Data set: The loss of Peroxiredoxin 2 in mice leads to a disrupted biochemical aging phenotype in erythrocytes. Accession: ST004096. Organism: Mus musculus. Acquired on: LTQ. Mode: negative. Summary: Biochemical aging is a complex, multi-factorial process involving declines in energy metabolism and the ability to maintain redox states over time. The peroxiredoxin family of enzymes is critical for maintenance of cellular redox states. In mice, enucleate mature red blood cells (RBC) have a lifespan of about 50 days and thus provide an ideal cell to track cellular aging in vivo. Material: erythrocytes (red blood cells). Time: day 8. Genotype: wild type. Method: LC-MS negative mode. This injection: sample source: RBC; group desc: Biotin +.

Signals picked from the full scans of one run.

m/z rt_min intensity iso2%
558.1 4.83 1.4e3 -
577.7 4.83 1.3e3 -
482.7 4.83 1.3e3 -
598.2 4.83 1.3e3 -
291.2 4.83 1.2e3 -
368.1 4.83 1.2e3 -
498.6 4.83 1.1e3 -
419.7 4.83 1.1e3 -
606.3 4.83 1.0e3 -
258.4 4.83 9.8e2 -
375.6 4.83 9.8e2 -
192.2 4.84 2.5e3 -
442.6 4.84 2.4e3 -
443.6 4.84 1.8e3 -
140.2 4.84 1.7e3 -
363.2 4.84 1.5e3 -
630.1 4.84 1.2e3 -
485.7 4.84 1.1e3 -
547.3 4.84 1.0e3 -
590.5 4.84 9.9e2 -
470.0 4.84 1.3e3 -
431.1 4.84 1.2e3 -
522.4 4.84 1.1e3 -
873.0 4.84 1.1e3 -
617.5 4.84 1.1e3 -
371.0 4.84 1.1e3 -
653.5 4.84 9.7e2 -
268.5 4.85 2.5e3 -
412.4 4.85 1.8e3 -
564.7 4.85 1.7e3 -
266.4 4.86 7.8e3 -
265.2 4.86 3.0e3 -
524.5 4.86 2.1e3 -
364.3 4.86 2.1e3 -
425.4 4.86 1.5e3 -
589.7 4.86 1.4e3 -
686.4 4.86 1.2e3 -
575.2 4.86 1.2e3 -
449.6 4.86 1.2e3 -
414.8 4.86 1.2e3 -
419.3 4.86 1.1e3 -
670.5 4.86 1.1e3 -
399.2 4.86 1.0e3 -
366.9 4.86 9.9e2 -
504.5 4.86 9.7e2 -
238.2 4.87 4.5e3 -
285.3 4.87 1.9e3 -
353.3 4.87 1.8e3 -
462.5 4.87 1.6e3 -
447.5 4.87 1.4e3 -
444.7 4.87 1.4e3 -
222.2 4.87 1.1e3 -
435.7 4.87 1.1e3 -
523.6 4.87 1.0e3 -
399.6 4.87 1.0e3 -
467.9 4.87 9.9e2 -
345.5 4.87 1.3e4 -
344.5 4.87 9.8e3 -
343.5 4.87 6.8e3 -
342.5 4.87 5.4e3 -
341.5 4.87 3.4e3 -
339.5 4.87 2.5e3 -
439.9 4.87 1.9e3 -
273.1 4.87 1.8e3 -
456.0 4.87 1.7e3 -
395.4 4.87 1.4e3 -
698.2 4.87 9.7e2 -
170.2 4.88 2.8e3 -
335.5 4.88 2.5e3 -
340.6 4.88 2.1e3 -
367.5 4.88 1.9e3 -
495.6 4.88 1.7e3 -
502.3 4.88 1.7e3 -
474.7 4.88 1.6e3 -
572.3 4.88 1.5e3 -
426.9 4.88 1.4e3 -
479.7 4.88 1.3e3 -
427.9 4.88 1.3e3 -
350.0 4.88 1.2e3 -
412.8 4.88 1.1e3 -
310.4 4.88 1.1e3 -
334.6 4.89 6.5e3 -
242.4 4.89 3.6e3 -
328.5 4.89 2.2e3 -
223.1 4.89 1.5e3 -
846.3 4.89 1.3e3 -
336.4 4.89 1.2e3 -
503.6 4.89 1.1e3 -
322.5 4.89 1.1e3 -
516.2 4.90 2.7e3 -
396.5 4.90 2.3e3 -
332.5 4.90 2.2e3 -
365.2 4.90 1.6e3 -
350.5 4.90 1.6e3 -
398.8 4.90 1.5e3 -
156.2 4.90 1.4e3 -
409.0 4.90 1.3e3 -
574.2 4.90 1.0e3 -
323.4 4.90 1.0e3 -
457.3 4.90 1.3e3 -
352.3 4.90 1.2e3 -
542.2 4.91 2.9e3 -
326.5 4.91 2.6e3 -
142.2 4.91 1.5e3 -
309.3 4.91 1.4e3 -
564.6 4.92 2.0e3 -
488.8 4.92 2.0e3 -
468.8 4.92 1.8e3 -
402.6 4.92 1.7e3 -
535.2 4.92 1.4e3 -
870.1 4.92 1.0e3 -
685.2 4.93 6.1e3 -
146.1 4.93 4.5e3 -
200.1 4.93 4.5e3 -
206.4 4.93 4.0e3 -
471.1 4.93 3.8e3 -
244.3 4.93 3.5e3 -
472.7 4.93 3.2e3 -
485.2 4.93 3.1e3 -
636.2 4.93 2.9e3 -
475.0 4.93 2.4e3 -
540.4 4.93 2.4e3 -
773.1 4.93 2.2e3 -
417.9 4.93 2.1e3 -
470.4 4.93 2.1e3 -
546.5 4.93 2.0e3 -
589.2 4.93 1.9e3 -
844.4 4.93 1.9e3 -
397.0 4.93 1.9e3 -
809.3 4.93 1.8e3 -
110.2 4.93 1.7e3 -
357.9 4.93 1.5e3 -
446.1 4.93 1.5e3 -
795.1 4.93 1.5e3 -
527.4 4.93 1.5e3 -
455.2 4.93 1.5e3 -
548.7 4.93 1.4e3 -
569.2 4.93 1.3e3 -
743.5 4.93 1.2e3 -
594.1 4.93 1.2e3 -
628.2 4.93 1.2e3 -
218.2 4.93 1.2e3 -
388.9 4.93 1.1e3 -
532.7 4.93 1.0e3 -
768.4 4.93 1.0e3 -
250.1 4.93 1.2e4 -
210.2 4.93 4.4e3 -
280.5 4.93 4.4e3 -
857.4 4.93 4.3e3 -
127.2 4.93 4.3e3 -
345.4 4.93 4.2e3 -
847.3 4.93 3.6e3 -
606.9 4.93 3.3e3 -
335.2 4.93 2.5e3 -
474.0 4.93 2.5e3 -
202.3 4.93 2.4e3 -
439.4 4.93 2.2e3 -
523.3 4.93 2.2e3 -
387.6 4.93 2.2e3 -
704.3 4.93 2.1e3 -
463.6 4.93 2.1e3 -
782.5 4.93 1.9e3 -
843.5 4.93 1.7e3 -
374.1 4.93 1.7e3 -
633.1 4.93 1.7e3 -
288.3 4.93 1.5e3 -
630.1 4.93 1.4e3 -
406.4 4.93 1.3e3 -
437.6 4.93 1.2e3 -
509.5 4.93 1.2e3 -
608.3 4.93 1.2e3 -
587.2 4.93 1.1e3 -
494.5 4.93 1.1e3 -
642.6 4.93 1.1e3 -
444.4 4.93 1.1e3 -
461.4 4.93 1.1e3 -
438.6 4.93 9.8e2 -
250.8 4.94 1.0e4 -
266.4 4.94 6.1e3 -
440.5 4.94 4.7e3 -
303.1 4.94 4.4e3 -
378.6 4.94 3.1e3 -
208.0 4.94 2.6e3 -
478.4 4.94 2.3e3 -
491.8 4.94 2.3e3 -
835.5 4.94 1.9e3 -
302.1 4.94 1.9e3 -
626.5 4.94 1.8e3 -
274.3 4.94 1.7e3 -
405.5 4.94 1.7e3 -
348.4 4.94 1.6e3 -
543.2 4.94 1.5e3 -
794.2 4.94 1.5e3 -
547.1 4.94 1.4e3 -
603.6 4.94 1.2e3 -
792.6 4.94 1.2e3 -
614.0 4.94 1.2e3 -
512.2 4.94 1.1e3 -
544.7 4.94 1.1e3 -
536.3 4.94 1.1e3 -
496.3 4.94 9.6e2 -
125.1 4.95 4.7e3 -
264.4 4.95 3.5e3 -
374.6 4.95 3.3e3 -
221.3 4.95 3.2e3 -
265.4 4.95 3.2e3 -
424.4 4.95 2.7e3 -
274.6 4.95 2.6e3 -
194.1 4.95 2.4e3 -
391.0 4.95 2.4e3 -
606.1 4.95 2.3e3 -
234.1 4.95 2.0e3 -
226.4 4.95 1.7e3 -
735.8 4.95 1.7e3 -
666.2 4.95 1.6e3 -
662.7 4.95 1.4e3 -
382.7 4.95 1.4e3 -
355.8 4.95 1.3e3 -
451.2 4.95 9.8e2 -
376.3 4.95 5.9e3 -
373.4 4.95 2.1e3 -
204.0 4.95 2.0e3 -
396.2 4.95 2.0e3 -
371.1 4.95 1.8e3 -
351.6 4.95 1.4e3 -
362.2 4.95 1.3e3 -
509.1 4.95 1.3e3 -
687.3 4.95 1.3e3 -
525.6 4.95 1.2e3 -
830.4 4.95 9.7e2 -
118.2 4.96 2.9e3 -
359.0 4.96 1.5e3 -
403.5 4.96 1.4e3 -
410.3 4.96 1.2e3 -
834.3 4.96 1.2e3 -
538.5 4.96 1.2e3 -
311.1 4.97 1.0e4 -
285.3 4.97 3.6e3 -
308.3 4.97 1.5e3 -
434.3 4.97 1.3e3 -
597.9 4.97 1.2e3 -
580.1 4.97 1.2e3 -
344.5 4.97 1.1e3 -
360.2 4.98 4.4e3 -
361.1 4.98 1.9e3 -
202.8 4.98 1.9e3 -
394.1 4.98 1.8e3 -
524.2 4.98 1.7e3 -
415.0 4.98 1.7e3 -
476.8 4.98 1.5e3 -
436.9 4.98 1.2e3 -
468.0 4.98 1.0e3 -
480.1 4.98 4.1e3 -
708.1 4.98 2.3e3 -
694.1 4.98 2.1e3 -
395.0 4.98 1.7e3 -
427.1 4.98 1.7e3 -
462.8 4.98 1.5e3 -
405.1 4.98 1.5e3 -
564.5 4.98 1.3e3 -
919.1 4.98 1.3e3 -
584.0 4.98 1.2e3 -
470.9 4.98 1.2e3 -
519.9 4.98 1.1e3 -
471.8 4.98 1.1e3 -
325.1 4.99 5.8e3 -
490.3 4.99 1.7e3 -
290.2 4.99 1.7e3 -
388.2 4.99 1.1e3 -
429.6 4.99 1.0e3 -
456.2 5.00 4.8e3 -
460.5 5.00 1.5e3 -
490.9 5.00 9.9e2 -
586.2 5.00 1.1e3 -
860.7 5.00 1.1e3 -
449.1 5.01 5.1e3 -
399.2 5.01 2.9e3 -
142.2 5.01 1.5e3 -
400.3 5.01 1.5e3 -
349.4 5.01 1.4e3 -
631.2 5.01 1.4e3 -
448.1 5.01 1.3e3 -
327.2 5.02 1.0e4 -
269.3 5.02 7.8e3 -
226.2 5.02 2.7e3 -
389.1 5.02 1.4e3 -
415.3 5.02 1.3e3 -
266.4 5.03 1.0e4 -
504.2 5.03 2.8e3 -
385.3 5.03 1.7e3 -
397.3 5.03 1.4e3 -
477.0 5.03 1.0e3 -
343.9 5.03 1.7e3 -
365.9 5.03 1.1e3 -
99.2 5.04 8.7e3 -
454.3 5.04 1.5e3 -
288.8 5.04 1.3e3 -
391.0 5.04 1.1e3 -
512.6 5.04 1.1e3 -
386.0 5.04 9.7e2 -
330.5 5.05 2.9e3 -
526.2 5.05 2.2e3 -
170.2 5.05 2.0e3 -
500.7 5.05 1.7e3 -
459.8 5.05 1.5e3 -
466.7 5.05 1.4e3 -
499.4 5.05 1.2e3 -
261.2 5.06 6.7e3 -
634.2 5.06 1.9e3 -
649.1 5.06 1.9e3 -
524.8 5.06 1.6e3 -
513.3 5.06 1.1e3 -
488.3 5.06 1.0e3 -
298.3 5.06 9.4e3 -
212.2 5.06 5.9e3 -
336.3 5.06 2.2e3 -
684.2 5.06 1.7e3 -
530.7 5.06 1.6e3 -
576.4 5.06 1.4e3 -
432.6 5.06 1.3e3 -
758.1 5.06 1.2e3 -
402.5 5.06 1.1e3 -
457.6 5.06 1.0e3 -
849.3 5.06 9.9e2 -
221.2 5.07 5.0e3 -
210.1 5.07 3.1e3 -
409.4 5.07 3.0e3 -
294.1 5.07 2.4e3 -
359.2 5.07 2.3e3 -
396.5 5.07 2.2e3 -
491.4 5.07 1.7e3 -
929.7 5.07 1.6e3 -
511.1 5.07 1.6e3 -
354.6 5.07 1.5e3 -
461.0 5.07 1.4e3 -
420.2 5.07 1.4e3 -
406.0 5.07 1.3e3 -
571.6 5.07 1.2e3 -
276.0 5.07 1.2e3 -
248.1 5.07 1.1e3 -
374.7 5.07 1.1e3 -
820.4 5.07 1.0e3 -
459.3 5.07 1.0e3 -
479.5 5.07 1.0e3 -
521.5 5.07 9.8e2 -
316.3 5.08 1.2e4 -
267.3 5.08 8.7e3 -
239.1 5.08 4.7e3 -
449.2 5.08 4.2e3 22
428.4 5.08 3.3e3 -
268.4 5.08 3.1e3 -
453.9 5.08 2.6e3 -
510.2 5.08 2.1e3 -
546.4 5.08 1.8e3 -
524.0 5.08 1.4e3 -
436.7 5.08 1.2e3 -
465.1 5.08 1.1e3 -
645.8 5.08 1.1e3 -
493.6 5.08 1.0e3 -
672.3 5.08 1.0e3 -
717.3 5.08 9.6e2 -
648.0 5.09 4.9e3 -
153.1 5.09 3.8e3 -
384.5 5.09 3.2e3 -
844.1 5.09 2.5e3 -
476.1 5.09 1.6e3 -
512.2 5.09 1.6e3 -
366.4 5.09 1.2e3 -
404.0 5.09 1.2e3 -
635.1 5.09 1.2e3 -
469.7 5.09 1.1e3 -
719.8 5.09 1.0e3 -
462.3 5.09 9.6e2 -
309.2 5.09 2.4e3 -
456.7 5.09 1.6e3 -
421.2 5.09 1.5e3 -
273.9 5.10 1.2e4 -
265.4 5.10 5.7e3 -
352.7 5.10 3.1e3 -
357.6 5.10 2.1e3 -
204.4 5.10 2.1e3 -
498.3 5.10 1.9e3 -
441.5 5.10 1.9e3 -
324.4 5.10 1.8e3 -
206.4 5.11 1.1e4 -
502.4 5.11 2.0e3 -
216.2 5.11 1.9e3 -
698.2 5.11 1.9e3 -
524.3 5.11 1.7e3 -
821.3 5.11 1.7e3 -
344.2 5.12 6.0e3 -
418.4 5.12 4.9e3 -
728.2 5.12 3.5e3 -
392.5 5.12 3.0e3 -
373.0 5.12 2.4e3 -
555.1 5.12 1.1e3 -
573.8 5.12 9.9e2 -
553.8 5.12 9.4e2 -
337.3 5.12 7.6e3 -
414.9 5.12 2.1e3 -
